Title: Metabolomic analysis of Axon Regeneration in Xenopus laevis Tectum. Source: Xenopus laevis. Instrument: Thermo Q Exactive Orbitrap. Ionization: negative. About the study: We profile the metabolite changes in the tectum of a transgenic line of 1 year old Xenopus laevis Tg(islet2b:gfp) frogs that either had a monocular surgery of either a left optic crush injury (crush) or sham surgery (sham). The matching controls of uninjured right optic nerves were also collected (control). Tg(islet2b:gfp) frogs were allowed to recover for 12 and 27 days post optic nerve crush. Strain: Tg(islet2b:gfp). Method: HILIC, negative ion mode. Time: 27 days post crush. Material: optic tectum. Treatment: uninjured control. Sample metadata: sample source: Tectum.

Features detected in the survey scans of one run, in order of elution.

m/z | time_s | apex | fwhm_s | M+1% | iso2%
164.8386 | 850 | 6.4e3 | 7 | - | -
199.7997 | 850 | 6.0e3 | 7 | - | -
197.0380 | 850 | 4.8e3 | 5 | - | -
199.0350 | 850 | 4.3e3 | 7 | - | -
181.8368 | 850 | 4.1e3 | 6 | - | -
256.8221 | 850 | 3.8e3 | 4 | - | -
465.7190 | 850 | 3.8e3 | 5 | - | -
419.6414 | 850 | 3.8e3 | 6 | - | -
72.9418 | 850 | 3.4e3 | 6 | - | -
473.7070 | 850 | 3.4e3 | 5 | - | -
253.8270 | 850 | 3.2e3 | 22 | - | -
447.6726 | 850 | 2.9e3 | 6 | - | -
789.4456 | 850 | 2.8e3 | 7 | - | -
434.5796 | 850 | 2.4e3 | 7 | - | -
432.5826 | 850 | 2.3e3 | 7 | - | -
92.0058 | 853 | 3.9e4 | 4 | - | -
93.0067 | 853 | 1.6e4 | 4 | - | -
119.0340 | 853 | 1.6e4 | 4 | - | -
92.9268 | 853 | 1.5e4 | 4 | - | -
102.9557 | 853 | 1.5e4 | 4 | - | -
94.9894 | 853 | 1.1e4 | 5 | - | -
94.9239 | 853 | 1.0e4 | 4 | - | -
70.9448 | 853 | 4.8e3 | 8 | - | -
144.9226 | 853 | 4.4e3 | 6 | - | -
96.9864 | 853 | 3.7e3 | 24 | - | -
81.9770 | 853 | 2.8e3 | 4 | - | -
164.8359 | 858 | 1.2e4 | 4 | - | -
128.9585 | 860 | 1.8e4 | 5 | - | -
135.9699 | 860 | 7.5e3 | 6 | - | -
142.9088 | 860 | 7.1e3 | 4 | - | -
129.9747 | 860 | 7.0e3 | 5 | - | -
262.9764 | 860 | 5.5e3 | 7 | - | -
193.8151 | 861 | 5.4e4 | 16 | - | -
136.8621 | 861 | 4.4e4 | 7 | - | -
207.8364 | 861 | 3.9e4 | 7 | - | -
205.8393 | 861 | 3.9e4 | 6 | - | -
180.9725 | 861 | 3.8e4 | 3 | - | -
219.8551 | 861 | 3.5e4 | 6 | - | -
221.8522 | 861 | 3.4e4 | 6 | - | -
92.0058 | 861 | 3.0e4 | 4 | - | -
119.0339 | 861 | 2.9e4 | 4 | - | -
421.2272 | 861 | 2.5e4 | 7 | 18 | -
164.8354 | 861 | 2.3e4 | 9 | - | -
140.9118 | 861 | 2.2e4 | 4 | - | -
188.8970 | 861 | 2.1e4 | 3 | - | -
259.8165 | 861 | 2.1e4 | 7 | - | -
248.9606 | 861 | 1.8e4 | 7 | - | -
136.8610 | 861 | 1.6e4 | 7 | - | -
127.0003 | 861 | 1.6e4 | 7 | - | -
136.8907 | 861 | 1.5e4 | 7 | - | -
92.9268 | 861 | 1.5e4 | 7 | - | -
102.9557 | 861 | 1.5e4 | 7 | - | -
93.0067 | 861 | 1.3e4 | 8 | - | -
186.1031 | 861 | 1.2e4 | 5 | - | -
209.8334 | 861 | 1.2e4 | 8 | - | -
223.8493 | 861 | 1.1e4 | 8 | - | -
94.9239 | 861 | 1.1e4 | 8 | - | -
137.0082 | 861 | 1.1e4 | 6 | - | -
250.1118 | 861 | 1.0e4 | 7 | 15 | -
170.9435 | 861 | 8.8e3 | 6 | - | -
107.9927 | 861 | 8.7e3 | 6 | - | -
164.8387 | 861 | 8.7e3 | 8 | - | -
118.9297 | 861 | 8.3e3 | 8 | - | -
155.8648 | 861 | 7.7e3 | 8 | - | -
316.9482 | 861 | 7.4e3 | 9 | - | -
259.0501 | 861 | 7.3e3 | 16 | - | -
196.9466 | 861 | 7.1e3 | 7 | - | -
197.8027 | 861 | 6.8e3 | 7 | - | -
121.9430 | 861 | 6.0e3 | 7 | - | -
80.9731 | 861 | 5.9e3 | 6 | - | -
238.9317 | 861 | 5.8e3 | 16 | - | -
264.9348 | 861 | 5.6e3 | 9 | - | -
150.8858 | 861 | 5.3e3 | 17 | - | -
325.1847 | 861 | 5.3e3 | 8 | - | -
144.0344 | 861 | 5.1e3 | 17 | - | -
330.9640 | 861 | 4.7e3 | 10 | - | -
254.9973 | 861 | 4.7e3 | 15 | - | -
108.9008 | 861 | 4.7e3 | 8 | - | -
253.8270 | 861 | 4.6e3 | 10 | - | -
163.9876 | 861 | 4.4e3 | 5 | - | -
311.1691 | 861 | 4.4e3 | 9 | - | -
179.8413 | 861 | 4.3e3 | 8 | - | -
258.8191 | 861 | 4.2e3 | 7 | - | -
177.8442 | 861 | 3.9e3 | 6 | - | -
256.8222 | 861 | 3.8e3 | 7 | - | -
172.9406 | 861 | 3.6e3 | 9 | - | -
265.1482 | 861 | 3.5e3 | 13 | - | -
157.8717 | 861 | 3.5e3 | 7 | - | -
130.9556 | 861 | 3.4e3 | 7 | - | -
298.9433 | 861 | 3.1e3 | 13 | - | -
254.9058 | 861 | 2.9e3 | 5 | - | -
258.9915 | 861 | 2.9e3 | 5 | - | -
163.8462 | 861 | 2.9e3 | 4 | - | -
339.2003 | 861 | 2.8e3 | 8 | - | -
157.8620 | 861 | 2.6e3 | 5 | - | -
202.8021 | 861 | 2.6e3 | 6 | - | -
161.8491 | 861 | 2.5e3 | 9 | - | -
126.9039 | 861 | 2.4e3 | 8 | - | -
135.0749 | 861 | 2.4e3 | 5 | - | -
789.4072 | 861 | 2.2e3 | 12 | - | -
